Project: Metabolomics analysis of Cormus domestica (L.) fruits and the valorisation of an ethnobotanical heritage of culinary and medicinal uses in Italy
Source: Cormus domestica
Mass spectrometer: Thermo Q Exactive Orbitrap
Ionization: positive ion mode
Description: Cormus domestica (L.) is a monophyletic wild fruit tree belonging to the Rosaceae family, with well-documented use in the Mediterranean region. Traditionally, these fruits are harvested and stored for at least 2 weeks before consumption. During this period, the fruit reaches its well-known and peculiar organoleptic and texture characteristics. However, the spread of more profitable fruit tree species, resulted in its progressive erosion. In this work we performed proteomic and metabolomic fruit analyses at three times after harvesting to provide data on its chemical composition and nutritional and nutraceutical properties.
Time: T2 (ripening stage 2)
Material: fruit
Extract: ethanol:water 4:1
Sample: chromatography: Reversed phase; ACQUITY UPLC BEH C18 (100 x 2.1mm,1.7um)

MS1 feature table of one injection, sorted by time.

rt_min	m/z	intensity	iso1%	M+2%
0.46	336.948	1.3e6	-	-
0.46	90.055	1.0e7	-	-
0.46	309.058	9.4e6	-	-
0.46	175.119	7.0e6	-	-
0.46	217.011	4.4e6	-	-
0.46	189.016	4.3e6	-	-
0.46	203.032	3.7e6	-	-
0.46	385.131	3.6e6	-	-
0.46	455.116	3.3e6	-	-
0.46	387.147	3.1e6	-	-
0.46	397.074	2.9e6	-	-
0.46	235.021	2.8e6	-	-
0.46	191.031	2.6e6	-	-
0.46	395.058	2.5e6	-	-
0.46	247.021	1.5e6	-	-
0.46	237.037	1.4e6	-	-
0.47	270.118	7.3e6	-	-
0.47	272.134	6.4e6	-	-
0.47	133.061	4.0e6	-	-
0.47	184.073	3.0e6	-	-
0.47	122.081	2.5e6	-	-
0.47	705.184	2.1e6	-	-
0.47	120.065	9.3e6	-	-
0.47	166.053	8.0e6	-	-
0.47	266.123	6.6e6	-	-
0.47	252.107	6.0e6	-	-
0.47	345.058	3.2e6	-	-
0.47	86.060	2.7e6	-	-
0.47	353.084	2.5e6	-	-
0.47	216.063	1.3e6	-	-
0.47	105.074	1.1e6	-	-
0.47	203.150	1.1e6	-	-
0.48	293.063	7.2e6	-	-
0.48	265.091	5.3e6	-	-
0.48	451.144	4.8e6	-	-
0.48	427.144	3.8e6	-	-
0.48	129.065	3.6e6	-	-
0.48	282.118	3.3e6	-	-
0.48	469.155	3.2e6	-	-
0.48	308.105	2.8e6	-	-
0.48	365.165	2.5e6	-	-
0.48	315.128	1.6e6	-	-
0.48	255.107	1.5e6	-	-
0.48	157.060	1.4e6	-	-
0.48	307.042	1.4e6	-	-
0.48	243.118	1.4e6	-	-
0.48	100.075	1.3e6	-	-
0.48	260.053	1.2e6	-	-
0.48	275.112	1.1e6	-	-
0.48	507.191	9.6e6	18	-
0.48	487.165	9.1e6	20	-
0.48	110.060	9.1e6	-	-
0.48	433.134	1.4e6	-	-
0.48	650.221	1.2e6	-	-
0.49	272.112	1.0e7	14	-
0.49	296.134	8.5e6	13	-
0.49	286.092	3.9e6	-	-
0.49	171.076	3.5e6	-	-
0.49	190.143	3.1e6	-	-
0.49	327.128	2.4e6	-	-
0.49	255.097	2.0e6	-	-
0.49	126.066	1.4e6	-	-
0.49	176.091	9.7e6	-	-
0.49	136.061	6.7e6	-	-
0.49	310.113	6.7e6	-	-
0.49	202.107	6.5e6	-	-
0.49	256.081	4.9e6	-	-
0.49	114.091	4.8e6	-	-
0.49	291.130	4.6e6	-	-
0.49	124.039	4.5e6	-	-
0.49	236.112	4.5e6	-	-
0.49	337.053	3.9e6	-	-
0.49	191.102	3.5e6	-	-
0.49	246.060	3.5e6	-	-
0.49	164.092	3.5e6	-	-
0.49	351.068	3.5e6	-	-
0.49	229.081	3.2e6	-	-
0.49	513.121	3.2e6	-	-
0.49	412.144	3.0e6	-	-
0.49	414.160	2.8e6	-	-
0.49	208.118	2.7e6	-	-
0.49	277.091	2.7e6	-	-
0.49	260.113	2.7e6	-	-
0.49	178.107	2.6e6	-	-
0.49	292.102	2.5e6	-	-
0.49	166.107	2.5e6	-	-
0.49	125.071	2.2e6	-	-
0.49	339.129	2.2e6	-	-
0.49	440.175	2.1e6	-	-
0.49	490.176	2.1e6	-	-
0.49	167.092	2.0e6	-	-
0.49	322.149	1.8e6	-	-
0.49	198.087	1.7e6	-	-
0.49	176.103	1.5e6	-	-
0.49	187.107	1.4e6	-	-
0.49	210.079	1.2e6	-	-
0.50	144.102	8.5e6	-	-
0.50	295.102	7.9e6	-	-
0.50	263.076	7.6e6	-	-
0.50	189.123	5.7e6	-	-
0.50	217.129	5.4e6	-	-
0.50	148.096	4.5e6	-	-
0.50	174.087	4.4e6	-	-
0.50	280.102	4.3e6	-	-
0.50	232.118	3.8e6	-	-
0.50	162.112	3.7e6	-	-
0.50	190.107	3.6e6	-	-
0.50	248.112	3.3e6	-	-
0.50	194.117	3.1e6	-	-
0.50	135.044	3.0e6	-	-
0.50	102.128	2.8e6	-	-
0.50	332.133	2.4e6	-	-
0.50	114.055	2.4e6	-	-
0.50	259.128	2.3e6	-	-
0.50	244.093	2.1e6	-	-
0.50	219.097	1.9e6	-	-
0.50	192.123	1.7e6	-	-
0.50	215.031	1.6e6	-	-
0.50	321.118	1.6e6	-	-
0.50	386.165	1.4e6	-	-
0.50	303.107	1.4e6	-	-
0.50	217.118	1.2e6	-	-
0.50	308.134	1.1e6	-	-
0.50	241.154	1.0e7	14	-
0.50	181.049	9.1e6	-	-
0.50	211.060	7.3e6	14	-
0.50	151.039	6.0e6	-	-
0.50	167.037	6.0e6	-	-
0.50	193.049	5.9e6	-	-
0.50	348.070	5.7e6	-	-
0.50	188.128	5.5e6	-	-
0.50	250.092	5.5e6	-	-
0.50	158.081	5.3e6	-	-
0.50	172.096	4.4e6	-	-
0.50	142.086	3.4e6	-	-
0.50	84.081	3.1e6	-	-
0.50	195.065	3.1e6	-	-
0.50	152.070	3.0e6	-	-
0.50	82.065	2.8e6	-	-
0.50	178.122	2.6e6	-	-
0.50	194.102	2.1e6	-	-
0.50	227.058	1.9e6	-	-
0.50	290.123	1.8e6	-	-
0.50	323.097	1.7e6	-	-
0.50	310.149	1.6e6	-	-
0.50	107.049	1.6e6	-	-
0.50	200.091	1.5e6	-	-
0.50	337.112	1.5e6	-	-
0.50	168.088	1.4e6	-	-
0.50	441.123	1.3e6	-	-
0.50	139.050	1.3e6	-	-
0.50	197.048	1.2e6	-	-
0.50	231.026	1.2e6	-	-
0.50	173.092	1.1e6	-	-
0.50	216.123	1.1e6	-	-
0.51	423.089	1.1e7	16	-
0.51	169.049	6.9e6	-	-
0.51	192.086	5.6e6	-	-
0.51	291.107	5.6e6	-	-
0.51	144.065	5.6e6	-	-
0.51	243.086	4.7e6	-	-
0.51	281.063	3.9e6	-	-
0.51	180.101	3.6e6	-	-
0.51	220.081	3.3e6	-	-
0.51	132.065	3.1e6	-	-
0.51	235.060	3.1e6	-	-
0.51	432.171	3.0e6	-	-
0.51	197.102	2.9e6	-	-
0.51	335.073	2.9e6	-	-
0.51	350.144	2.5e6	-	-
0.51	224.112	2.3e6	-	-
0.51	178.071	2.3e6	-	-
0.51	273.097	2.3e6	-	-
0.51	276.144	2.1e6	-	-
0.51	137.060	2.1e6	-	-
0.51	264.107	2.0e6	-	-
0.51	230.102	1.8e6	-	-
0.51	216.086	1.8e6	-	-
0.51	195.005	1.8e6	-	-
0.51	243.026	1.6e6	-	-
0.51	190.071	1.5e6	-	-
0.51	255.086	1.3e6	-	-
0.51	337.089	1.2e6	-	-
0.51	256.129	1.2e6	-	-
0.51	236.076	1.2e6	-	-
0.51	238.038	1.1e6	-	-
0.51	186.076	7.4e6	-	-
0.51	234.097	5.7e6	-	-
0.51	262.128	4.6e6	-	-
0.51	135.065	4.5e6	-	-
0.51	225.075	3.9e6	-	-
0.51	649.218	3.9e6	-	-
0.51	125.060	3.2e6	-	-
0.51	88.039	2.5e6	-	-
0.51	168.065	2.4e6	-	-
0.51	225.015	2.3e6	-	-
0.51	102.055	2.0e6	-	-
0.51	126.055	1.9e6	-	-
0.51	324.129	1.8e6	-	-
0.51	177.054	1.6e6	-	-
0.51	150.076	1.3e6	-	-
0.51	291.083	1.2e6	-	-
0.51	179.091	1.2e6	-	-
0.52	91.039	7.9e6	-	-
0.52	106.050	7.8e6	-	-
0.52	367.121	7.6e6	-	-
0.52	187.060	7.0e6	-	-
0.52	153.075	5.5e6	-	-
0.52	123.044	4.9e6	-	-
0.52	504.192	4.9e6	-	-
0.52	460.202	4.5e6	-	-
0.52	113.000	4.0e6	-	-
0.52	70.037	2.5e6	-	-
0.52	370.170	2.3e6	-	-
0.52	131.010	2.0e6	-	-
0.52	671.200	1.5e6	-	-
0.52	227.091	1.4e6	-	-
0.52	113.034	1.4e6	-	-
0.52	309.094	1.2e6	-	-
0.52	291.047	1.2e6	-	-
0.52	383.115	1.1e7	14	-
0.52	73.028	9.0e6	-	-
0.52	300.165	5.4e6	-	-
0.52	223.081	4.9e6	-	-
0.52	200.112	3.9e6	-	-
0.52	274.092	3.4e6	-	-
0.52	75.044	2.9e6	-	-
0.52	121.065	2.2e6	-	-
0.52	294.118	2.0e6	-	-
0.52	95.049	1.6e6	-	-
0.52	252.053	1.5e6	-	-
0.52	262.040	1.4e6	-	-
0.52	237.097	1.4e6	-	-
0.52	251.076	1.3e6	-	-
0.52	209.081	1.2e6	-	-
0.53	157.049	1.0e7	-	-
0.53	101.023	9.7e6	-	-
0.53	177.075	9.5e6	-	-
0.53	189.076	8.4e6	-	-
0.53	72.081	7.1e6	-	-
0.53	207.086	6.0e6	-	-
0.53	153.054	5.6e6	-	-
0.53	228.144	5.1e6	-	-
0.53	131.034	4.0e6	-	-
0.53	522.202	3.9e6	-	-
0.53	235.081	3.9e6	-	-
0.53	250.128	3.3e6	-	-
0.53	201.075	2.9e6	-	-
0.53	202.071	2.8e6	-	-
0.53	123.065	2.1e6	-	-
0.53	195.086	1.8e6	-	-
0.53	233.102	1.4e6	-	-
0.53	146.045	1.4e6	-	-
0.53	290.076	1.3e6	-	-
0.53	158.045	1.1e6	-	-
0.53	527.158	9.3e6	22	-
0.53	139.039	9.0e6	-	-
0.53	71.049	6.2e6	-	-
0.53	162.076	4.7e6	-	-
0.53	105.054	4.6e6	-	-
0.53	173.081	4.5e6	-	-
0.53	191.055	3.6e6	-	-
0.53	155.070	3.5e6	-	-
0.53	148.042	3.3e6	-	-
0.53	141.018	3.0e6	-	-
0.53	213.075	2.4e6	-	-
0.53	200.055	1.9e6	-	-
0.53	707.220	1.8e6	-	-
0.53	179.070	1.7e6	-	-
0.53	185.081	1.7e6	-	-
0.53	149.081	1.4e6	-	-
0.53	689.210	1.3e6	-	-
0.53	176.055	1.1e6	-	-
0.53	121.028	1.1e6	-	-
0.54	113.059	9.6e6	9	-
0.54	100.047	6.4e6	-	-
0.54	388.181	5.9e6	22	-
0.54	171.065	5.1e6	-	-
0.54	191.091	4.9e6	-	-
0.54	71.013	2.7e6	-	-
0.54	173.045	2.5e6	-	-
0.54	253.091	1.7e6	-	-
0.54	243.050	1.7e6	-	-
0.54	192.050	1.7e6	-	-
0.54	343.123	1.7e6	-	-
0.54	215.091	1.6e6	-	-
0.54	245.128	1.5e6	-	-
0.54	197.080	1.5e6	-	-
0.54	393.136	1.4e6	-	-
0.54	181.070	1.2e6	-	-
0.54	481.116	1.1e6	-	-
0.55	125.023	7.8e6	10	-
0.55	137.081	7.2e6	-	-
0.55	143.070	3.5e6	-	-
0.55	212.112	2.7e6	-	-
0.55	155.034	2.1e6	-	-
0.55	344.155	1.6e6	-	-
0.55	162.048	1.4e6	-	-
0.55	206.066	1.3e6	-	-
0.55	284.113	1.2e6	-	-
0.55	117.023	2.2e6	-	-
0.55	249.037	1.2e6	-	-
0.55	351.069	1.1e6	-	-
0.56	157.049	7.4e6	-	-
0.56	261.060	5.1e6	-	-
0.56	256.139	2.3e6	-	-
0.56	119.034	1.9e6	-	-
0.56	256.102	1.8e6	-	-
0.56	99.007	1.4e6	-	-
0.56	326.181	3.0e6	-	-
0.56	127.044	2.7e6	-	-
0.56	104.042	1.9e6	-	-
0.56	115.075	1.7e6	-	-
0.56	340.123	1.5e6	-	-
0.56	134.053	1.2e6	-	-
0.56	345.079	1.1e6	-	-
0.57	233.063	7.8e6	-	-
0.57	321.079	5.0e6	-	-
0.57	335.094	3.5e6	-	-
0.57	316.124	2.5e6	-	-
0.57	172.984	2.2e6	-	-
0.57	187.057	1.9e6	-	-
0.57	151.096	1.1e6	-	-
0.57	330.139	3.8e6	-	-
0.57	123.055	3.1e6	-	-
0.58	128.107	1.4e6	-	-
0.58	368.003	1.2e6	-	-
0.58	83.013	1.2e6	-	-
0.58	130.050	6.1e6	-	-
0.58	174.112	5.5e6	-	-
0.58	287.076	2.3e6	-	-
0.58	170.042	1.5e6	-	-
0.58	117.018	1.4e6	-	-
0.58	177.023	1.3e6	-	-
0.58	231.047	1.2e6	-	-
0.59	205.070	9.8e6	10	-
0.59	210.097	9.1e6	7	-
0.59	107.070	5.9e6	-	-
0.59	305.086	5.9e6	13	-
0.59	240.107	3.8e6	-	-
0.59	492.192	3.8e6	-	-
0.59	135.029	3.7e6	-	-
0.59	219.083	3.2e6	-	-
0.59	152.055	2.9e6	18	-
0.59	240.144	2.9e6	-	-
0.59	321.961	2.8e6	-	-
0.59	176.128	2.3e6	-	-
0.59	90.063	2.1e6	-	-
0.59	293.008	2.1e6	-	-
0.59	662.213	1.8e6	-	-
0.59	300.129	1.7e6	-	-
0.59	154.002	1.2e6	-	-
0.59	340.160	1.2e6	-	-
0.59	233.042	1.2e6	-	-
0.59	215.052	9.1e6	8	-
0.59	245.063	8.9e6	8	-
0.59	268.139	4.1e6	-	-
0.59	217.129	2.2e6	-	-
0.59	411.147	1.9e6	-	-
0.59	270.154	1.9e6	-	-
0.59	409.131	1.7e6	-	-
0.59	667.168	1.2e6	-	-
0.59	231.026	1.1e6	-	-
0.60	146.092	6.1e6	-	-
0.60	238.128	3.5e6	-	-
0.61	130.097	3.0e6	-	-
0.61	337.076	1.3e6	-	-
0.61	497.147	9.5e6	20	-
0.61	259.129	1.2e6	-	-
0.61	196.081	1.2e6	-	-
0.62	152.047	1.5e6	-	-
0.62	314.181	1.2e6	-	-
0.62	127.044	1.5e6	-	-
0.62	372.113	1.2e6	-	-
0.63	173.042	1.6e6	-	-
0.63	127.035	3.6e6	-	-
0.63	201.037	2.0e6	-	-
0.64	291.105	8.7e6	12	-
0.64	143.070	1.7e6	-	-
0.65	161.012	2.5e6	-	-
0.65	176.984	2.1e6	-	-
0.65	377.069	1.8e6	-	-
0.65	184.978	1.3e6	-	-
0.66	349.110	1.8e6	-	-
0.67	123.047	4.8e6	-	-
0.68	222.060	8.9e6	-	-
0.68	281.142	1.2e6	-	-
0.68	225.097	1.1e6	-	-
0.68	227.016	8.9e6	8	-
0.68	169.013	2.6e6	-	-
0.68	324.089	1.2e6	-	-
0.69	150.058	1.7e6	-	-
0.69	230.990	6.3e6	7	10
0.69	205.070	5.6e6	-	-
0.69	241.154	4.4e6	15	-
0.69	455.048	1.5e6	-	-
0.69	445.045	1.1e6	-	-
0.70	193.034	9.6e6	7	-
0.70	111.008	8.2e6	-	-
0.70	423.110	7.0e6	18	-
